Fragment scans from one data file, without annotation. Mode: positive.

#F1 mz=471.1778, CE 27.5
**++ (10-30%)** 61.9956; 79.0550; 105.0701; 119.0860; 133.1008; 162.9901; 173.1325; 313.9151; 364.7609; 431.7679
**+++ (30-70%)** 107.0849; 406.0506; 453.2447
**++++ (70-100%)** 471.1757

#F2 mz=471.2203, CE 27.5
**+ (0-10%)** 309.1668
**++++ (70-100%)** 471.2196

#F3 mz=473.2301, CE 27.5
**+ (0-10%)** 56.9655; 81.0706; 93.0702; 95.0859; 105.0702; 107.0862; 119.0858; 133.1010; 157.1009; 159.1171; 164.0502; 175.0274; 193.0381; 195.1620; 202.7693; 345.8689; 371.9406; 373.1664
**++++ (70-100%)** 239.0679

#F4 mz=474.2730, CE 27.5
**+ (0-10%)** 61.0110; 73.0474; 96.0503; 99.0266; 113.0262; 117.0374; 117.0736; 118.0321; 119.0166; 121.0318; 161.0996; 165.0580; 169.0336; 174.8766; 190.0968; 230.0636; 235.0997; 239.0952; 295.1546
**++ (10-30%)** 77.0059; 89.0603; 91.0581; 145.0679; 147.0471
**+++ (30-70%)** 277.1462
**++++ (70-100%)** 95.0163; 189.0939

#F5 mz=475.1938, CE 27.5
**+ (0-10%)** 69.3515; 163.0388; 323.0747
**++++ (70-100%)** 475.1937

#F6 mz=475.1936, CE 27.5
**+ (0-10%)** 69.9091; 323.0740
**++++ (70-100%)** 475.1936

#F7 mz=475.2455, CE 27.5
**+ (0-10%)** 79.0549; 81.0704; 91.0547; 93.0704; 95.0494; 95.0861; 173.8950; 239.0686; 255.0629; 279.7982; 433.2307
**++++ (70-100%)** 475.2449

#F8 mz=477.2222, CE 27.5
**+ (0-10%)** 80.9934; 85.0286; 135.0444; 203.0534; 246.8984; 271.1372; 446.3729
**++ (10-30%)** 163.0390; 251.1630
**+++ (30-70%)** 250.1605
**++++ (70-100%)** 249.1571

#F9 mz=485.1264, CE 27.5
**+ (0-10%)** 65.0592; 70.0661; 109.0391; 406.9900; 407.7386; 441.1363; 469.4665
**++++ (70-100%)** 485.1261

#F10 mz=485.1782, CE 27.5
**+ (0-10%)** 69.9389; 71.0896; 90.0946; 109.0290; 193.1467
**++++ (70-100%)** 485.1805

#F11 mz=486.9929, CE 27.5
**+ (0-10%)** 61.0293; 69.0961; 69.1001; 80.9692; 85.0290; 91.0399; 97.0288; 120.9666; 127.0391; 163.0610; 190.0147; 223.0332; 247.0029; 255.0183; 263.9796; 295.0530; 301.0109; 316.0561; 322.9905; 325.0037; 325.0599; 341.0002; 344.9842; 445.0541; 462.9699
**++ (10-30%)** 104.9926; 404.9908
**++++ (70-100%)** 262.9780

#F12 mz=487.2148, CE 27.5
**+ (0-10%)** 69.9356; 69.9392; 85.0291; 93.0706
**++++ (70-100%)** 487.2147

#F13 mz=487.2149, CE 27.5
**+ (0-10%)** 57.0343; 61.0293; 69.0341; 70.0658; 81.0341; 85.0290; 97.0289; 109.0290; 127.0391; 137.0232; 137.0599; 275.0735; 335.0965; 355.1723
**++++ (70-100%)** 487.2148

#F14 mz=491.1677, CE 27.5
**+ (0-10%)** 67.0479; 473.1733; 485.3536
**++++ (70-100%)** 491.1673

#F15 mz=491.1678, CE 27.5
**+ (0-10%)** 71.8593; 74.1452; 79.7883; 100.7829; 340.4374; 449.2414
**++++ (70-100%)** 491.1674

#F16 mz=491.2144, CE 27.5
**+ (0-10%)** 50.9433; 62.9824; 67.0550; 81.0705; 95.0861; 98.9844; 109.1013; 142.9479; 155.0106; 212.9900; 223.8915; 240.0470; 262.0971; 263.2388; 267.0507; 293.2348; 323.1956; 337.2726; 385.8323; 464.8366; 473.2606
**++ (10-30%)** 459.1873
**+++ (30-70%)** 124.9376; 156.9636
**++++ (70-100%)** 491.2141

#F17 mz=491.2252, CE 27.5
**+ (0-10%)** 79.0548; 91.0549; 93.0703; 95.0499; 105.0703; 117.0702; 121.0287; 129.0701; 131.0859; 143.0856; 145.1013; 173.0963; 251.1171; 263.1173; 267.1119; 279.1119; 280.1166; 305.1152; 310.1269; 311.0547; 332.1544; 337.1173; 338.1217; 432.1905
**++ (10-30%)** 183.0628; 271.1306; 283.0600
**++++ (70-100%)** 331.1515

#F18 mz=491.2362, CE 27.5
**+ (0-10%)** 250.1603; 306.9198
**++++ (70-100%)** 249.1573

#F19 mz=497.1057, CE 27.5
**+ (0-10%)** 129.0549; 141.0652; 147.0652; 147.8439; 365.8035; 421.2297; 453.1238; 453.2834
**++ (10-30%)** 71.0498; 85.0292; 177.0541
**++++ (70-100%)** 497.1080

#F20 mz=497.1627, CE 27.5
**+ (0-10%)** 70.0659; 151.0392; 219.0292
**++++ (70-100%)** 497.1628

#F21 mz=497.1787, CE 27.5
**+ (0-10%)** 55.9371; 57.9532; 97.0287; 98.9760; 105.0707; 117.0704; 131.0859; 133.1012; 169.0500; 177.0081; 207.1026; 215.1440; 310.2858; 325.0898; 393.8908
**++ (10-30%)** 305.0268; 453.1883
**++++ (70-100%)** 497.1783

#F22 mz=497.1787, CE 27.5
**+ (0-10%)** 51.9402; 98.9757; 116.9867; 135.0435; 158.9963; 163.0390; 174.1494; 301.0898; 305.0236; 345.0790; 359.8496; 411.1620; 453.1973
**+++ (30-70%)** 479.1679
**++++ (70-100%)** 497.1814

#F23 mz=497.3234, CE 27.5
**+ (0-10%)** 69.0806
**++++ (70-100%)** 497.3232

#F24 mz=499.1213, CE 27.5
**+ (0-10%)** 58.0801; 84.0813; 222.9888; 252.1083; 353.1212; 362.4290; 413.1115
**++ (10-30%)** 455.1301
**++++ (70-100%)** 499.1190

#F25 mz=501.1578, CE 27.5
**+ (0-10%)** 69.2051; 70.0659
**++++ (70-100%)** 501.1584

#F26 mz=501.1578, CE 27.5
**+ (0-10%)** 70.0659; 84.0814; 141.0659; 163.0393
**++++ (70-100%)** 501.1571

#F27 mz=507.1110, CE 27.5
**+ (0-10%)** 70.0659; 73.0822; 85.0292; 119.0492; 120.0526; 163.0393; 186.8529; 406.1426; 410.3728; 486.1382
**++ (10-30%)** 148.0471
**+++ (30-70%)** 147.0440
**++++ (70-100%)** 507.1103

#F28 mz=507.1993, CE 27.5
**+ (0-10%)** 81.0706; 85.0289; 91.0548; 93.0704; 95.0496; 95.0861; 105.0705; 116.0145; 133.1017; 145.1014; 163.0387; 259.1678; 287.0403; 289.0520; 305.1369; 348.1292; 415.8271; 421.2202; 489.2103
**++ (10-30%)** 199.0370; 463.2300
**++++ (70-100%)** 347.1253

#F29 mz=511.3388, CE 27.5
**+ (0-10%)** 69.9245; 69.9277
**++++ (70-100%)** 511.3391

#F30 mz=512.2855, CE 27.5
**+ (0-10%)** 53.9853; 64.9965; 73.0329; 91.0549; 171.7870; 173.0970; 187.1111; 195.0634; 215.1065; 269.1887; 315.1961; 470.7343
**++++ (70-100%)** 149.0961; 271.2055

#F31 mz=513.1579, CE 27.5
**+ (0-10%)** 189.0735
**++++ (70-100%)** 513.1573

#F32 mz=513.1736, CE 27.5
**+ (0-10%)** 65.0473; 98.9760; 115.8740; 116.9861; 221.7688; 265.1126; 283.1212; 284.0986; 298.7276; 334.3538; 418.0413; 427.1667
**++ (10-30%)** 469.1822
**++++ (70-100%)** 513.1733

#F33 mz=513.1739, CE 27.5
**+ (0-10%)** 56.9656; 61.0878; 70.0659; 82.9301; 85.0293; 98.9758; 110.9762; 116.9864; 158.9961; 176.8672; 177.0543; 245.0916; 247.1329; 265.1105; 265.1430; 283.1217; 325.1315; 404.3627; 427.1646; 445.1724; 469.1856; 495.1613
**++++ (70-100%)** 513.1803

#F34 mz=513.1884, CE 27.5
**++ (10-30%)** 52.0126; 61.9601; 161.0501; 243.7907; 400.0646; 406.2269
**++++ (70-100%)** 513.1904

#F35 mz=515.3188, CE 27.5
**+ (0-10%)** 69.6651; 117.9428
**++++ (70-100%)** 515.3186

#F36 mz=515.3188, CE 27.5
**+ (0-10%)** 57.0705; 67.0552; 79.0548; 95.0863; 102.0264; 203.0527; 396.0910; 495.4734
**++++ (70-100%)** 515.3185

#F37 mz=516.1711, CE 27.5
**+ (0-10%)** 79.0548; 107.0687
**++++ (70-100%)** 106.0654

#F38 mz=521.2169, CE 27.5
**+ (0-10%)** 60.0816; 71.0737; 87.1002; 98.9845; 104.1074; 124.9376; 126.0034; 139.0391; 153.0544; 279.1011; 294.1244; 309.1484; 489.1907
**++ (10-30%)** 75.0447; 124.9999; 185.0768; 447.1798
**+++ (30-70%)** 86.0970
**++++ (70-100%)** 184.0732

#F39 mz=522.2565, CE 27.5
**+ (0-10%)** 60.0815; 62.9825; 76.0481; 87.1004; 98.9847; 125.0001; 139.0390; 153.0545; 176.9928; 186.0775; 198.9748; 310.1511; 418.1398; 447.1788; 462.2036; 479.2148; 490.1945
**++ (10-30%)** 75.0448; 86.0971; 142.9480; 185.0768; 185.9901; 461.2034
**+++ (30-70%)** 124.9376; 167.9796; 184.0733; 448.1833
**++++ (70-100%)** 522.2567

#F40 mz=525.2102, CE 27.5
**+ (0-10%)** 96.0496; 116.9858; 148.1103; 154.0593; 261.0906; 411.4034; 453.1265; 507.2034
**++ (10-30%)** 98.9758; 126.0545; 163.0387; 289.0528; 295.0794; 439.2002
**++++ (70-100%)** 525.2112

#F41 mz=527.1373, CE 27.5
**+ (0-10%)** 70.9316; 75.0924; 150.0546; 168.0657; 175.0573; 185.0417; 327.9102; 365.1027; 441.1708; 454.8865; 483.1891
**++++ (70-100%)** 527.1345

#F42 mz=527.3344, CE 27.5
**+ (0-10%)** 483.3438
**++++ (70-100%)** 527.3337

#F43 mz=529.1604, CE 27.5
**+ (0-10%)** 135.0440; 145.0284; 146.0600; 172.0390; 175.0626; 200.0339; 232.0591; 235.0858; 249.1018; 261.1026; 263.0816; 272.0944; 277.0973; 288.0888; 289.0965; 292.0956; 303.1125; 305.1277; 322.1260
**++ (10-30%)** 163.0389; 176.0705; 204.0654; 278.1049; 349.1176; 367.1285
**+++ (30-70%)** 130.0651; 529.1599
**++++ (70-100%)** 321.1229

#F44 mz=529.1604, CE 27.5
**+ (0-10%)** 89.0390; 117.0337; 135.0441; 145.0283; 146.0600; 172.0392; 200.0341; 235.0867; 249.1020; 261.1019; 263.0815; 272.0943; 276.1027; 277.0971; 289.0970; 292.0947; 303.1119; 305.1276; 322.1288
**++ (10-30%)** 163.0388; 176.0704; 204.0654; 278.1045; 349.1175; 367.1284
**+++ (30-70%)** 130.0651; 529.1598
**++++ (70-100%)** 321.1228

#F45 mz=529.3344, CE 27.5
**+ (0-10%)** 69.0706; 81.0706; 83.0869; 85.0292; 89.9122; 93.0704; 97.0287; 97.0648; 105.0703; 127.0391; 163.0392; 326.7383; 351.2613; 485.2707; 497.1790; 498.1752; 511.1906
**++++ (70-100%)** 529.3343

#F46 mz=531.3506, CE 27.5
**+ (0-10%)** 55.0550; 67.0548; 72.0412; 85.0288; 91.0546; 105.0702; 127.0397; 145.1013; 180.9061; 203.0519; 309.1739; 351.2867; 445.2725; 462.7815; 487.2874; 508.1005; 513.3359
**++++ (70-100%)** 531.3496

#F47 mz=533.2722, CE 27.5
**+ (0-10%)** 67.0551; 79.0547; 83.0109; 88.0763; 91.0547; 93.0703; 95.0497; 105.0704; 112.0755; 117.0701; 128.0618; 129.0702; 130.0781; 131.0854; 143.0857; 145.1015; 149.0229; 173.0960; 184.0738; 193.0505; 253.1199; 256.2634; 332.1537; 451.0943; 533.2695
**++ (10-30%)** 225.1096; 271.1301
**++++ (70-100%)** 331.1513

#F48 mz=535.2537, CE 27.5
**+ (0-10%)** 81.0705; 137.0596; 164.0832; 177.0906; 203.1064; 272.1771; 288.2037
**++++ (70-100%)** 287.2001

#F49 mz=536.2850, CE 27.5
**+ (0-10%)** 91.0580; 107.0494; 136.0516; 148.0521; 163.0756; 165.0910; 167.0705; 177.0908; 188.0832; 189.0909; 195.1015; 201.0910; 202.0986; 216.1141; 233.1172; 353.1732; 354.1815; 415.0348
**++ (10-30%)** 166.0623; 167.0553; 203.1059; 217.1221; 247.1325; 299.0617; 370.1768
**++++ (70-100%)** 151.0753; 181.0858; 385.2006

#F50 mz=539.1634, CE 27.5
**+ (0-10%)** 74.9531; 91.0578; 157.0174; 163.0381; 163.0621; 167.0554; 171.8490; 231.9956; 301.0587; 302.0621; 348.9258; 358.1609; 521.1522
**++++ (70-100%)** 539.1630

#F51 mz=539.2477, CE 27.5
**+ (0-10%)** 69.0924; 107.0496; 133.0284; 139.0390; 166.0862; 203.0524; 245.0630; 273.1819; 291.1928; 301.0667; 315.0732; 316.0767; 377.1077; 435.2366; 453.2533; 507.1936; 522.2407
**++ (10-30%)** 163.0391; 286.0714; 287.0744; 289.0527; 329.0652; 330.0970; 477.2465; 495.2621
**+++ (30-70%)** 331.1009
**++++ (70-100%)** 521.2358; 539.2430
